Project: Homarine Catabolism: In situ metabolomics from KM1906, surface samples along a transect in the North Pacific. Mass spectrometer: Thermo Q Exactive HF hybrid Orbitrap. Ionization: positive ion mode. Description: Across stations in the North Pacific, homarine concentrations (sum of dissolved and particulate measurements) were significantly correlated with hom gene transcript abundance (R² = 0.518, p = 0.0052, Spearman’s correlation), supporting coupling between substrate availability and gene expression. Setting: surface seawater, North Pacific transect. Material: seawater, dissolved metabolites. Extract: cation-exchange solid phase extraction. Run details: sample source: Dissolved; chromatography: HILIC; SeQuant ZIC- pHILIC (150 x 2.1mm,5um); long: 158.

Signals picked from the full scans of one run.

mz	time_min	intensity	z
111.056	2.38	7.2e4	-
104.107	2.38	2.2e4	-
278.903	2.39	3.7e4	-
288.113	2.39	3.0e4	-
157.170	2.39	2.7e4	-
186.185	2.39	1.8e4	-
86.084	2.41	2.1e4	-
160.133	2.41	1.8e4	-
123.041	2.41	1.7e4	-
170.071	2.44	6.6e4	-
144.927	2.44	4.6e4	-
300.885	2.44	2.1e4	-
240.918	2.44	2.1e4	-
188.054	2.44	2.1e4	-
143.107	2.44	2.1e4	-
124.039	2.44	2.0e4	-
445.165	2.44	1.5e4	-
168.138	2.44	1.5e4	-
134.090	2.46	2.5e4	-
251.223	2.46	1.8e4	-
81.070	2.46	1.8e4	-
148.039	2.46	1.7e4	-
208.934	2.46	1.5e4	-
271.957	2.47	3.1e4	-
168.946	2.47	2.6e4	-
263.041	2.47	1.8e4	-
388.212	2.49	1.8e4	-
278.211	2.49	1.5e4	-
360.248	2.50	6.2e4	-
72.045	2.50	3.1e4	-
84.058	2.50	3.1e4	-
113.060	2.50	1.8e4	-
167.082	2.50	1.6e4	-
78.956	2.50	1.5e4	-
198.066	2.52	3.5e4	-
236.113	2.52	3.4e4	-
319.055	2.52	1.9e4	-
288.253	2.52	1.5e4	-
135.055	2.55	2.9e4	-
228.123	2.55	1.7e4	-
218.936	2.57	2.8e4	-
185.154	2.57	1.6e4	-
208.935	2.57	1.5e4	-
162.033	2.58	8.2e4	-
315.191	2.58	6.8e4	-
192.096	2.58	6.0e4	-
353.936	2.58	3.3e4	-
174.074	2.58	2.5e4	-
193.102	2.58	2.5e4	-
237.066	2.58	1.6e4	-
163.039	2.60	3.8e4	-
184.060	2.60	2.2e4	-
338.056	2.60	2.0e4	-
179.064	2.60	1.9e4	-
164.067	2.60	1.8e4	-
115.087	2.60	1.7e4	-
117.139	2.61	1.7e4	-
123.056	2.63	5.0e4	-
154.123	2.63	1.6e4	-
493.327	2.64	1.7e4	-
86.084	2.64	1.6e4	-
166.975	2.66	2.1e4	-
227.498	2.66	1.9e4	-
334.310	2.66	1.7e4	-
131.162	2.66	1.6e4	-
399.395	2.66	1.6e4	-
84.056	2.67	4.8e4	-
175.050	2.67	1.8e4	-
165.139	2.67	1.8e4	-
124.097	2.69	4.3e4	-
199.144	2.69	1.7e4	-
251.223	2.69	1.7e4	-
167.082	2.69	1.7e4	-
139.058	2.71	2.0e4	-
160.133	2.71	1.9e4	-
302.305	2.71	1.9e4	-
157.122	2.71	1.5e4	-
140.071	2.72	4.0e4	-
157.097	2.72	2.8e4	-
356.279	2.72	2.0e4	-
394.353	2.72	2.0e4	-
143.107	2.72	1.9e4	-
196.097	2.74	1.7e4	-
552.871	2.75	2.8e4	-
158.097	2.75	2.1e4	-
227.212	2.75	1.6e4	-
497.970	2.75	1.5e4	-
313.177	2.77	3.1e4	-
137.035	2.77	2.6e4	-
191.053	2.77	1.9e4	-
189.149	2.77	1.8e4	-
150.027	2.78	2.5e4	-
339.088	2.78	2.3e4	-
357.099	2.78	2.1e4	-
136.102	2.78	1.7e4	-
69.045	2.80	6.3e4	-
428.276	2.80	1.8e4	-
97.042	2.81	1.6e4	-
268.154	2.85	1.7e4	-
124.112	2.86	2.1e4	-
399.395	2.86	1.6e4	-
388.212	2.88	2.1e4	-
181.014	2.88	1.8e4	-
148.097	2.88	1.5e4	-
316.188	2.91	1.9e4	-
160.133	2.91	1.7e4	-
193.095	2.92	2.2e4	-
154.032	2.92	1.5e4	-
155.045	2.94	3.8e4	-
133.064	2.94	2.0e4	-
181.097	2.94	1.5e4	-
286.117	2.96	6.4e4	-
235.081	2.96	4.4e4	-
203.139	2.96	3.0e4	-
191.013	2.96	1.8e4	-
126.055	2.96	1.7e4	-
186.185	2.96	1.7e4	-
128.144	2.96	1.7e4	-
195.113	2.96	1.5e4	-
259.022	2.96	1.5e4	-
126.128	2.96	1.5e4	-
212.074	2.97	4.1e4	-
334.310	2.97	1.8e4	-
208.154	2.97	1.7e4	-
194.997	2.97	1.5e4	-
278.211	2.97	1.5e4	-
264.160	2.99	1.8e4	-
181.014	2.99	1.7e4	-
105.034	2.99	1.7e4	-
117.066	2.99	1.6e4	-
71.050	3.00	1.9e4	-
389.090	3.00	1.9e4	-
175.050	3.00	1.6e4	-
318.300	3.00	1.5e4	-
250.051	3.02	3.2e4	-
425.267	3.02	2.1e4	-
169.086	3.02	1.8e4	-
139.112	3.02	1.8e4	-
288.253	3.02	1.6e4	-
183.113	3.02	1.6e4	-
170.154	3.02	1.5e4	-
153.057	3.03	2.9e4	-
358.235	3.03	2.7e4	-
184.097	3.03	2.1e4	-
141.983	3.03	2.0e4	-
216.066	3.05	8.5e4	-
399.891	3.05	2.5e4	-
280.045	3.05	1.6e4	-
156.044	3.06	2.5e4	-
456.883	3.06	2.0e4	-
104.037	3.06	1.6e4	-
191.128	3.08	2.9e4	-
183.169	3.08	2.4e4	-
428.276	3.08	1.8e4	-
162.055	3.10	6.9e4	-
96.056	3.10	1.9e4	-
158.096	3.10	1.9e4	-
197.021	3.10	1.6e4	-
150.128	3.10	1.5e4	-
251.223	3.11	1.9e4	-
202.107	3.11	1.7e4	-
189.123	3.11	1.5e4	-
263.041	3.13	2.0e4	-
202.144	3.13	2.0e4	-
212.033	3.17	2.5e4	-
340.348	3.17	2.4e4	-
388.212	3.17	2.4e4	-
208.170	3.17	1.9e4	-
424.363	3.17	1.6e4	-
243.207	3.19	2.1e4	-
165.139	3.19	1.8e4	-
160.133	3.19	1.7e4	-
419.992	3.19	1.6e4	-
212.165	3.19	1.6e4	-
209.154	3.19	1.6e4	-
208.181	3.21	1.8e4	-
171.055	3.21	1.7e4	-
278.211	3.21	1.6e4	-
322.910	3.24	2.3e4	-
126.074	3.24	1.7e4	-
521.359	3.24	1.7e4	-
469.939	3.25	2.0e4	-
681.484	3.25	1.6e4	-
93.070	3.25	1.5e4	-
164.034	3.27	3.4e4	-
153.066	3.27	2.1e4	-
194.997	3.27	1.8e4	-
184.108	3.27	1.7e4	-
384.146	3.28	1.7e4	-
186.066	3.30	6.1e4	-
104.107	3.30	1.9e4	-
204.123	3.30	1.6e4	-
273.254	3.30	1.5e4	-
157.122	3.32	1.7e4	-
85.051	3.36	5.4e4	-
110.072	3.36	4.6e4	-
144.081	3.36	2.8e4	-
174.066	3.36	1.7e4	-
150.128	3.36	1.7e4	-
167.082	3.36	1.7e4	-
